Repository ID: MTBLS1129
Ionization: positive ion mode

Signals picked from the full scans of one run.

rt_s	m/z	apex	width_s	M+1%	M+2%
174	407.710	5.5e3	2	-	-
174	581.318	5.0e3	2	-	-
175	520.331	1.8e4	2	-	-
175	525.287	1.4e4	2	-	-
175	434.230	5.6e3	2	-	-
175	624.812	5.5e3	3	-	-
176	471.260	2.4e4	2	-	-
176	583.807	2.4e4	2	53	-
176	394.861	2.4e4	2	52	-
176	591.789	1.9e4	2	65	-
176	471.763	6.7e3	2	-	-
176	602.776	6.6e3	2	-	-
176	610.754	5.4e3	1	-	-
176	583.801	2.4e4	2	53	-
176	471.010	2.0e4	2	52	-
176	483.762	1.3e4	2	-	-
176	627.679	9.2e3	2	104	-
176	506.757	5.6e3	2	-	-
176	389.200	1.2e4	2	81	-
176	798.424	7.2e3	2	78	-
176	541.289	6.4e3	1	-	-
176	626.144	6.0e3	1	-	-
176	583.283	5.5e3	3	-	-
177	591.277	8.1e3	2	-	-
177	611.352	7.3e3	2	44	-
177	400.242	2.0e4	2	61	-
177	610.843	1.6e4	2	55	-
177	514.802	9.9e3	3	55	-
177	272.933	7.1e3	13	-	-
177	433.969	5.9e3	3	-	-
177	460.859	1.8e4	2	63	-
177	412.877	1.5e4	2	61	-
177	345.899	1.2e4	2	35	-
177	618.818	7.8e3	2	61	-
177	690.784	7.4e3	2	90	-
177	598.779	6.9e3	2	63	-
177	442.872	4.9e3	2	-	-
178	571.330	1.5e4	2	58	-
178	441.765	5.2e3	2	-	-
178	569.307	7.3e3	3	-	-
178	544.270	5.6e3	2	79	-
178	648.797	5.0e3	1	-	-
178	606.846	1.7e4	2	64	-
178	564.357	1.4e4	2	-	-
179	427.183	1.5e4	2	27	-
179	522.204	1.2e4	2	52	-
179	231.904	5.3e3	5	-	-
179	479.135	1.0e4	2	-	-
179	374.229	1.0e4	2	21	-
179	498.022	7.7e3	1	-	-
179	126.127	7.6e3	2	-	-
179	360.211	7.6e3	2	-	-
179	463.385	7.4e3	2	-	-
179	611.970	6.8e3	2	-	-
179	239.966	6.5e3	24	-	-
179	903.335	6.3e3	1	-	-
179	621.647	6.1e3	2	-	-
179	498.271	5.7e3	2	-	-
179	905.331	5.3e3	2	-	-
179	673.343	5.3e3	2	67	-
179	443.397	5.2e3	2	-	-
179	427.188	1.9e4	3	22	-
179	459.232	1.9e4	2	55	-
179	459.484	1.7e4	2	-	-
179	612.323	1.6e4	2	32	-
179	503.235	6.1e3	3	-	-
179	447.190	5.3e3	2	-	-
179	325.642	5.1e3	2	-	-
180	535.947	5.6e3	2	-	-
180	437.251	1.3e4	3	28	-
180	436.918	7.4e3	2	-	-
180	183.186	6.7e3	3	-	-
180	654.865	5.8e3	2	74	-
180	436.752	1.4e4	3	26	-
181	783.361	1.9e4	2	107	-
181	535.227	6.6e3	2	-	-
181	524.785	5.7e3	2	-	-
181	660.343	5.6e3	3	-	-
181	241.982	3.6e4	2	-	-
181	198.940	2.0e4	2	-	-
181	188.918	1.3e4	2	-	-
181	280.099	9.9e3	2	-	-
181	273.955	8.9e3	17	-	-
181	231.906	8.2e3	6	-	-
181	120.080	8.2e3	2	-	-
181	259.989	6.6e3	1	-	-
181	255.945	1.2e4	8	-	-
181	508.027	8.4e3	2	-	-
181	508.276	5.8e3	3	-	-
181	541.285	5.4e3	2	-	-
181	218.151	5.0e3	4	-	-
182	523.630	8.1e3	2	53	-
182	456.676	6.6e3	1	-	-
182	874.395	5.8e3	1	-	-
182	427.165	1.8e4	2	22	36
182	449.146	8.2e3	2	-	-
182	425.200	6.0e3	2	45	-
182	363.165	5.9e3	2	-	-
182	553.951	3.2e4	3	90	-
182	830.419	9.8e3	2	77	-
